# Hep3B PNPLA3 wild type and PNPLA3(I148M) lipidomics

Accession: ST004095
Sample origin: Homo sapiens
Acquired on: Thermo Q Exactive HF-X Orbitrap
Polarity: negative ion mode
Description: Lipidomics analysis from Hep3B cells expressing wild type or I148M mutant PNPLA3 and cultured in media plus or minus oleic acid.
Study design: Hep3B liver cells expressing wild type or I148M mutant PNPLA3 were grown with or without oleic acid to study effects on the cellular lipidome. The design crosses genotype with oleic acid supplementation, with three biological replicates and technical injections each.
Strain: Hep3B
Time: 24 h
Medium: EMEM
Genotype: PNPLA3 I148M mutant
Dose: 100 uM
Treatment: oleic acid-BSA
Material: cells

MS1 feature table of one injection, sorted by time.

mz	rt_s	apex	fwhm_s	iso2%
724.5206	835	1.6e5	5	-
866.5885	835	1.6e5	20	-
704.5455	835	1.1e5	7	-
783.5702	835	1.0e5	11	-
241.9961	835	1.0e5	36	-
1218.7334	835	7.7e4	7	-
304.9140	835	7.6e4	75	-
344.9791	836	7.5e4	75	-
694.5996	836	4.4e4	6	-
238.9320	836	4.1e4	28	-
815.6335	837	7.0e4	5	-
888.6782	837	4.9e4	5	-
1277.8096	838	1.0e5	6	37
766.5870	838	7.7e4	24	-
378.9184	838	6.9e4	17	-
870.6218	838	6.5e4	27	-
1227.7399	838	5.1e4	9	-
775.5148	839	5.9e4	7	-
446.9059	839	4.3e4	18	-
228.9055	840	1.9e5	17	-
707.5287	840	5.4e4	7	-
765.5856	841	2.2e5	25	-
316.9478	841	8.5e4	33	-
1341.8261	841	4.5e4	10	-
452.9231	841	4.1e4	29	-
212.9105	842	1.4e5	18	-
1303.7857	842	6.1e4	5	-
250.9646	842	4.5e4	45	-
299.9190	843	1.4e5	32	-
232.9864	843	1.1e5	29	-
310.9310	843	1.0e5	39	-
858.5800	843	9.0e4	15	-
220.8772	843	6.6e4	26	-
692.5455	843	4.5e4	6	-
300.0966	844	8.8e4	28	-
216.8793	844	5.6e4	33	-
821.5913	845	3.3e5	7	-
271.0160	845	1.5e5	22	-
384.9354	845	1.4e5	28	-
868.6534	845	1.2e5	7	-
929.6138	845	4.2e4	5	-
624.5577	845	4.1e4	7	-
988.6949	845	3.2e5	7	24
816.6122	845	1.8e5	19	-
904.6198	845	1.4e5	7	-
1159.7203	845	9.1e4	12	29
222.8779	845	8.6e4	30	-
778.6367	845	8.4e4	15	-
329.0326	846	1.7e5	27	-
753.5774	846	1.4e5	13	14
657.4748	846	6.0e4	15	-
742.6321	846	5.6e4	28	-
776.5457	847	2.0e5	23	-
859.5850	847	1.8e5	25	20
685.5895	847	1.7e5	15	-
930.5470	847	1.5e5	6	-
924.5288	847	7.4e4	8	-
219.8784	847	6.2e4	28	-
998.5343	847	6.0e4	7	-
685.5057	847	4.1e4	15	-
908.5583	847	4.1e4	9	-
730.5636	848	3.2e5	6	12
1095.8533	848	1.7e5	17	-
792.6076	848	1.5e5	19	-
917.6138	848	1.4e5	8	-
294.9515	848	4.8e4	21	-
1017.8388	848	4.3e4	12	-
825.6350	848	4.2e4	25	-
647.4658	849	7.5e4	36	-
236.9300	849	7.4e4	32	-
752.5610	849	7.1e4	10	-
221.8786	849	4.3e4	18	-
932.6395	850	9.6e4	13	-
912.5740	850	7.8e4	6	-
1126.7482	850	6.3e4	7	-
882.5431	850	6.2e4	12	-
407.1688	850	6.1e4	32	-
1040.5052	850	5.9e4	6	-
714.5444	850	5.0e4	12	-
1066.6729	850	4.4e4	6	-
735.5826	851	1.5e5	69	-
898.5149	851	1.1e5	7	-
972.5187	851	1.1e5	6	-
966.5011	851	7.2e4	6	-
280.9830	851	7.0e4	68	-
486.9968	851	5.3e4	42	-
1397.8522	852	3.5e5	7	34
904.5318	852	2.2e5	7	19
288.9365	852	4.9e4	59	-
852.5167	852	4.6e4	5	-
815.6022	853	1.8e5	15	-
1351.8446	853	1.7e5	6	33
865.5794	853	1.1e5	6	-
202.9285	853	7.5e4	35	-
1464.8937	853	6.6e4	7	-
528.4701	853	5.4e4	14	-
768.9475	853	4.0e4	5	-
1024.6611	854	3.1e5	8	32
840.6132	854	2.7e5	14	26
897.6317	854	2.5e5	11	19
769.6245	854	1.8e5	10	-
1096.8574	854	1.1e5	17	-
1557.1647	854	5.4e4	5	-
966.6244	854	4.0e4	5	-
991.6582	855	1.6e5	6	-
777.6343	855	1.5e5	19	-
884.6279	855	1.2e5	24	-
590.5518	855	1.1e5	7	-
626.5283	855	7.4e4	5	-
653.5485	855	5.3e4	5	-
802.5977	855	4.5e4	8	-
934.6550	855	1.3e5	12	-
866.6290	855	1.3e5	10	-
1104.5563	855	6.9e4	4	-
846.5981	856	3.6e5	14	-
826.6401	856	2.3e5	10	-
1196.7878	856	2.1e5	8	31
871.6161	857	3.0e5	13	21
1036.5698	857	1.2e5	10	-
1098.5403	857	6.7e4	7	-
1014.5741	857	6.0e4	5	-
984.5562	857	5.5e4	8	-
968.5825	858	3.8e5	10	-
962.5662	858	2.5e5	31	-
743.6053	858	2.4e5	8	-
832.5334	858	1.6e5	8	-
917.5733	858	7.0e4	4	-
964.5689	858	5.4e4	9	-
1368.8452	858	5.0e4	4	-
232.9310	858	5.0e4	15	-
1030.5537	859	1.1e5	15	-
832.1671	859	1.1e5	8	-
832.7275	859	6.7e4	5	-
832.4636	859	5.2e4	5	-
699.4968	859	5.1e4	30	-
908.6389	860	3.4e5	26	-
889.5777	860	1.2e5	9	-
946.5872	860	9.5e4	11	-
900.6461	860	7.0e4	4	-
939.6049	860	6.9e4	7	-
965.6428	861	3.0e5	7	-
988.5803	861	2.0e5	17	-
994.5984	861	1.8e5	26	-
799.6071	861	2.7e5	16	-
836.6190	861	1.9e5	26	-
727.6479	861	7.9e4	42	-
1617.2495	861	7.2e4	12	-
214.6611	861	6.0e4	6	-
858.7203	862	2.1e5	7	-
849.5983	862	1.5e5	28	-
786.5275	862	1.4e5	12	-
910.6422	862	1.3e5	8	-
1594.1975	862	1.3e5	12	-
833.0300	862	7.8e4	8	-
1669.2809	863	1.2e5	6	-
995.6009	863	1.1e5	10	-
662.5733	863	9.2e4	8	-
214.6561	863	8.6e4	12	-
1620.2145	864	3.1e5	16	42
1646.2318	864	2.8e5	16	65
688.5887	864	2.0e5	5	-
1673.2507	864	1.7e5	6	-
776.8461	864	1.3e5	7	-
866.0051	864	1.2e5	8	-
482.4660	864	7.8e4	7	-
510.4968	864	5.7e4	12	-
1584.1930	865	2.8e5	7	60
900.5296	865	2.4e5	6	-
214.4038	865	2.1e5	12	-
1542.1456	865	1.7e5	5	-
1643.2674	865	1.6e5	8	-
833.0469	865	1.4e5	12	-
1582.2350	865	1.3e5	5	-
884.5605	865	1.0e5	9	-
854.5327	865	1.0e5	6	-
1618.2492	865	8.0e4	5	-
1560.1847	866	3.1e5	10	-
818.5894	866	2.7e5	20	-
906.5464	866	1.9e5	11	-
989.5843	866	1.2e5	13	-
582.5290	866	9.1e4	10	-
1556.2177	867	2.1e5	11	-
963.5688	867	1.7e5	28	-
1627.1689	867	1.5e5	7	-
825.6487	867	1.2e5	16	-
839.6554	867	1.2e5	14	-
1506.1456	867	9.7e4	10	-
1138.7458	868	1.9e5	10	-
916.5697	868	1.5e5	19	-
673.4816	868	1.3e5	51	-
710.6504	868	1.2e5	12	-
208.1521	868	1.1e5	18	-
302.8304	868	9.4e4	18	-
208.1572	868	9.4e4	22	-
744.1879	869	3.0e5	5	-
738.6715	869	2.8e5	9	-
750.5098	869	2.8e5	6	-
844.5995	869	2.4e5	29	-
1561.1861	869	1.5e5	6	-
1600.1498	869	1.4e5	6	-
